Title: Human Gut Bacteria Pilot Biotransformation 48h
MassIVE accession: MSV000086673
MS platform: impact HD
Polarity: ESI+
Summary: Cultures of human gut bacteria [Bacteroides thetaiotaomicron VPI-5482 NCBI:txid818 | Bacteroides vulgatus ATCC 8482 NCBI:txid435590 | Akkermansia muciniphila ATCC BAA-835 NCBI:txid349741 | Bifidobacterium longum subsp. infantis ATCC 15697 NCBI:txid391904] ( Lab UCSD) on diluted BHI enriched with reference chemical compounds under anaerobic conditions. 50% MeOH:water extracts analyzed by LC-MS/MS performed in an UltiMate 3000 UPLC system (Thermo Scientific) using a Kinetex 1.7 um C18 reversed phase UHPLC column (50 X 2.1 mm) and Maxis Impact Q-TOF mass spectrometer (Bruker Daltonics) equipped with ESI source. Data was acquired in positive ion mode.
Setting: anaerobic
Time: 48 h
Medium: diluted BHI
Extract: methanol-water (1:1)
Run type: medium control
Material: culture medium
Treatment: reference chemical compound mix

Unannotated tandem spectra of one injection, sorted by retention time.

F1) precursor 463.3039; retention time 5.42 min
No.          m/z          int [%]
1            82.9447      5
2            123.0429     6
3            127.0863     5
4            461.2929     5
5            463.3040     100

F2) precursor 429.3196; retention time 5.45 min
No.          m/z          int [%]
1            107.9678     3
2            176.0614     1
3            261.1312     1
4            324.3264     29
5            325.3307     7
6            427.2092     4
7            429.3186     100

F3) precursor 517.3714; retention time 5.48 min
No.          m/z          int [%]
1            107.9677     2
2            136.0751     2
3            363.1681     2
4            517.3720     100

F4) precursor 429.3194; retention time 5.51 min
No.          m/z          int [%]
1            176.0649     4
2            324.3269     15
3            325.3301     2
4            343.2329     2
5            429.3196     100

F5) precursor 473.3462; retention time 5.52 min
No.          m/z          int [%]
1            107.9682     7
2            251.0481     18
3            307.1104     23
4            308.1111     6
5            363.1735     15
6            473.3445     100

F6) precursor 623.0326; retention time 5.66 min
No.          m/z          int [%]
1            287.9473     4
2            289.9445     6
3            331.9559     9
4            351.9603     5
5            353.9570     4
6            373.9671     4
7            393.9721     21
8            413.9769     14
9            415.9749     13
10           455.9853     11
11           457.9827     4
12           475.9946     18
13           477.9901     38
14           540.0057     83
15           541.0126     11
16           558.0173     30
17           619.4382     28
18           620.4418     35
19           621.4471     11
20           623.0318     100

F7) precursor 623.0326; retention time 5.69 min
No.          m/z          int [%]
1            289.9453     6
2            331.9534     7
3            351.9585     5
4            391.9732     5
5            393.9716     16
6            413.9763     9
7            415.9727     12
8            455.9872     16
9            457.9797     6
10           475.9951     15
11           477.9884     31
12           540.0066     82
13           541.0059     9
14           558.0154     29
15           559.0200     4
16           619.4391     11
17           620.4445     16
18           623.0325     100

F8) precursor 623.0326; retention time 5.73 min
No.          m/z          int [%]
1            331.9530     8
2            351.9593     5
3            353.9578     4
4            393.9709     15
5            413.9766     11
6            415.9732     11
7            455.9876     15
8            457.9848     4
9            475.9937     15
10           477.9906     33
11           478.9901     4
12           540.0077     77
13           541.0083     8
14           558.0160     32
15           620.4454     6
16           623.0316     100

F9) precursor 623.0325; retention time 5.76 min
No.          m/z          int [%]
1            289.9406     5
2            291.9372     5
3            331.9556     11
4            351.9607     6
5            393.9702     17
6            395.9651     5
7            413.9774     14
8            415.9713     15
9            455.9865     15
10           457.9835     6
11           475.9950     20
12           477.9889     39
13           540.0052     91
14           541.0079     10
15           558.0170     28
16           620.4449     4
17           623.0328     100

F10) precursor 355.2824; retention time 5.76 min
No.          m/z          int [%]
1            129.1010     4
2            353.1592     16
3            355.2836     100

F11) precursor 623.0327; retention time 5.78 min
No.          m/z          int [%]
1            269.9364     4
2            287.9486     6
3            289.9460     6
4            331.9539     7
5            351.9620     9
6            353.9571     4
7            393.9731     24
8            395.9663     5
9            413.9774     14
10           415.9736     12
11           455.9878     18
12           457.9846     6
13           475.9931     20
14           477.9889     38
15           478.9903     4
16           540.0064     96
17           541.0115     11
18           558.0178     35
19           559.0168     4
20           620.4401     6
21           623.0325     100

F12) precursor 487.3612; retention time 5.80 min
No.          m/z          int [%]
1            107.9669     5
2            186.9162     3
3            343.1981     2
4            485.1168     5
5            487.3620     100

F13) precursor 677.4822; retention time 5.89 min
No.          m/z          int [%]
1            107.9669     2
2            135.0022     2
3            192.9438     5
4            622.0266     7
5            677.4817     100

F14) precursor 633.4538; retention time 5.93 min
No.          m/z          int [%]
1            353.2681     12
2            354.2689     3
3            633.4544     100

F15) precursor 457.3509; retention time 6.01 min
No.          m/z          int [%]
1            455.2354     5
2            457.3503     100

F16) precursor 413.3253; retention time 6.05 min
No.          m/z          int [%]
1            107.9669     10
2            192.9474     5
3            413.3279     100

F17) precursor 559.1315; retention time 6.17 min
No.          m/z          int [%]
1            107.9669     12
2            223.0638     8
3            225.0458     10
4            285.0118     7
5            299.0653     8
6            300.0657     6
7            301.0597     12
8            301.2114     17
9            357.0739     6
10           358.0674     8
11           519.2789     7
12           559.1317     100

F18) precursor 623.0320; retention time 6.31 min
No.          m/z          int [%]
1            289.9413     7
2            331.9537     10
3            351.9581     5
4            393.9713     17
5            413.9778     14
6            415.9713     12
7            455.9881     16
8            457.9836     6
9            475.9930     20
10           477.9873     38
11           540.0056     100
12           541.0095     10
13           558.0170     35
14           623.0313     96

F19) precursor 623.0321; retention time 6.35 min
No.          m/z          int [%]
1            289.9460     5
2            331.9545     10
3            349.9660     5
4            351.9594     6
5            353.9550     6
6            393.9694     17
7            413.9783     11
8            415.9738     13
9            455.9891     18
10           475.9930     20
11           477.9911     41
12           540.0066     100
13           541.0080     10
14           558.0168     38
15           623.0317     100

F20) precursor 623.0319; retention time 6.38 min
No.          m/z          int [%]
1            269.9352     4
2            289.9439     5
3            291.9401     6
4            331.9537     11
5            351.9565     6
6            353.9588     5
7            393.9729     22
8            413.9788     11
9            415.9698     14
10           455.9859     21
11           457.9874     6
12           475.9928     19
13           477.9892     36
14           540.0065     99
15           541.0107     12
16           558.0182     31
17           623.0325     100

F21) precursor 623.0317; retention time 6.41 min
No.          m/z          int [%]
1            289.9430     4
2            290.9255     4
3            331.9578     9
4            333.9512     4
5            351.9592     8
6            353.9541     4
7            393.9708     15
8            395.9675     4
9            413.9783     12
10           415.9727     13
11           455.9870     16
12           457.9847     5
13           475.9956     28
14           477.9899     35
15           540.0059     97
16           541.0071     10
17           558.0142     28
18           559.0172     4
19           623.0315     100

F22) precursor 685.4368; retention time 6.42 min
No.          m/z          int [%]
1            107.9678     5
2            176.0656     4
3            195.0999     4
4            269.8673     5
5            519.2627     7
6            623.0270     5
7            685.4346     100

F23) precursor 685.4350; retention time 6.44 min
No.          m/z          int [%]
1            107.9674     12
2            123.0407     6
3            519.2587     6
4            622.0320     12
5            685.4373     100

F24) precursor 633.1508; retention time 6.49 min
No.          m/z          int [%]
1            107.9666     15
2            223.0632     5
3            225.0598     3
4            299.0616     4
5            355.0698     4
6            356.0757     5
7            357.0703     8
8            365.1364     4
9            371.1005     4
10           631.4192     5
11           633.1489     100

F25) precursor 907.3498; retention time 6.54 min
No.          m/z          int [%]
1            119.0859     1
2            124.0867     1
3            247.1668     2
4            886.3854     1
5            887.3804     2
6            907.3489     100

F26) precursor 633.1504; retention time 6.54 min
No.          m/z          int [%]
1            71.9823      4
2            107.9671     5
3            167.0527     6
4            205.0850     4
5            223.0651     9
6            225.0638     6
7            235.0598     4
8            267.0026     4
9            285.0097     6
10           286.0102     4
11           287.0100     4
12           301.0612     9
13           355.0723     10
14           356.0666     8
15           357.0705     15
16           361.0286     6
17           633.1522     100

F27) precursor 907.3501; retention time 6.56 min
No.          m/z          int [%]
1            124.0849     1
2            515.1928     1
3            808.3317     1
4            886.3685     1
5            887.3807     1
6            907.3495     100

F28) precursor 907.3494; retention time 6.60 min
No.          m/z          int [%]
1            107.9686     1
2            247.1656     1
3            515.1959     1
4            808.3284     1
5            887.3888     1
6            907.3499     100

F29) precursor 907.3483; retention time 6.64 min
No.          m/z          int [%]
1            247.1680     4
2            685.4532     3
3            907.3521     100

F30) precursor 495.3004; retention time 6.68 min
No.          m/z          int [%]
1            123.0420     2
2            132.0980     3
3            176.0652     5
4            267.9791     3
5            307.1198     3
6            413.2675     5
7            414.2682     2
8            441.2158     9
9            495.3009     100
